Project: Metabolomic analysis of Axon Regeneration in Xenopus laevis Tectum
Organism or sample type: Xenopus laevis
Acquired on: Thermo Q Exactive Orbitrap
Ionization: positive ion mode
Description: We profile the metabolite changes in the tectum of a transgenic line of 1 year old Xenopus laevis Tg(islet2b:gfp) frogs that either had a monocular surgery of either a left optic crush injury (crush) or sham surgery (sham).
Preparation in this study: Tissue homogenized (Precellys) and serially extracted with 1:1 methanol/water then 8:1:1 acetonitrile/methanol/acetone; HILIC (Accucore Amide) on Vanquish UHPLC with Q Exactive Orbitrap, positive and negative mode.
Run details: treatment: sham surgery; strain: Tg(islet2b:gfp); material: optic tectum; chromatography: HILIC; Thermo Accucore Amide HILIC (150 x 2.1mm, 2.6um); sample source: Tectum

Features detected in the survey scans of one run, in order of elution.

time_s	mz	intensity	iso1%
131	425.286	2.4e5	-
131	550.349	2.4e5	-
131	336.273	2.4e5	-
131	498.398	2.3e5	-
131	569.313	2.3e5	-
131	91.054	2.3e5	-
131	507.326	2.3e5	-
131	230.247	2.3e5	-
131	473.343	2.2e5	-
131	658.508	2.2e5	-
131	477.342	2.2e5	-
131	429.317	2.2e5	-
131	222.169	2.2e5	-
131	296.242	2.2e5	-
131	830.499	2.2e5	-
131	468.388	2.2e5	-
131	483.164	2.2e5	-
131	479.358	2.1e5	-
131	196.108	2.1e5	-
131	340.257	2.1e5	-
131	286.310	2.1e5	-
131	644.492	2.0e5	-
131	485.244	2.0e5	-
131	424.362	2.0e5	-
131	394.322	2.0e5	-
131	460.310	2.0e5	-
131	190.107	2.0e5	-
131	283.174	2.0e5	-
131	479.094	2.0e5	-
131	536.364	1.9e5	-
131	169.170	1.9e5	-
131	613.339	1.9e5	-
131	512.414	1.9e5	-
131	90.092	1.9e5	-
131	259.115	1.9e5	-
131	396.331	1.9e5	-
131	747.403	1.9e5	-
131	428.336	1.8e5	-
131	443.333	1.8e5	-
131	560.414	1.8e5	-
131	376.356	1.7e5	-
131	190.086	1.7e5	-
131	156.042	1.7e5	-
131	459.328	1.7e5	-
131	399.307	1.7e5	-
131	788.471	1.6e5	-
140	324.150	1.2e6	-
140	296.294	1.2e6	-
140	610.370	1.2e6	39
140	476.305	1.2e6	15
140	318.278	1.2e6	23
140	553.312	1.2e6	37
140	654.396	1.2e6	34
140	141.138	1.2e6	-
140	106.046	1.1e6	-
140	587.273	1.1e6	26
140	130.159	1.1e6	-
140	312.289	1.1e6	-
140	277.113	1.1e6	22
140	488.357	1.1e6	32
140	664.461	1.0e6	39
140	368.424	9.8e5	28
140	641.364	9.8e5	35
140	493.312	9.7e5	25
140	314.304	9.5e5	18
140	522.318	9.4e5	29
140	147.121	9.0e5	-
140	277.104	8.9e5	-
140	270.278	8.6e5	-
140	144.982	8.5e5	-
140	509.286	8.5e5	20
140	453.208	8.4e5	23
140	366.291	8.3e5	-
140	685.390	8.3e5	-
140	698.422	8.1e5	44
140	393.208	8.1e5	20
140	328.232	8.0e5	-
140	520.331	7.6e5	23
140	444.331	7.6e5	18
140	337.145	7.5e5	20
140	348.325	7.5e5	-
140	675.325	7.5e5	37
140	132.003	7.3e5	-
140	119.118	7.0e5	-
140	91.054	6.9e5	-
140	81.988	6.8e5	-
140	242.284	6.8e5	-
140	497.234	6.8e5	22
140	437.234	6.6e5	-
140	196.206	6.6e5	-
140	121.974	6.6e5	-
140	527.273	6.5e5	33
140	97.076	6.5e5	-
140	543.247	6.5e5	-
140	374.341	6.4e5	32
140	313.320	6.4e5	25
140	270.315	6.2e5	-
140	537.338	6.1e5	-
140	180.059	6.1e5	-
140	708.487	6.1e5	41
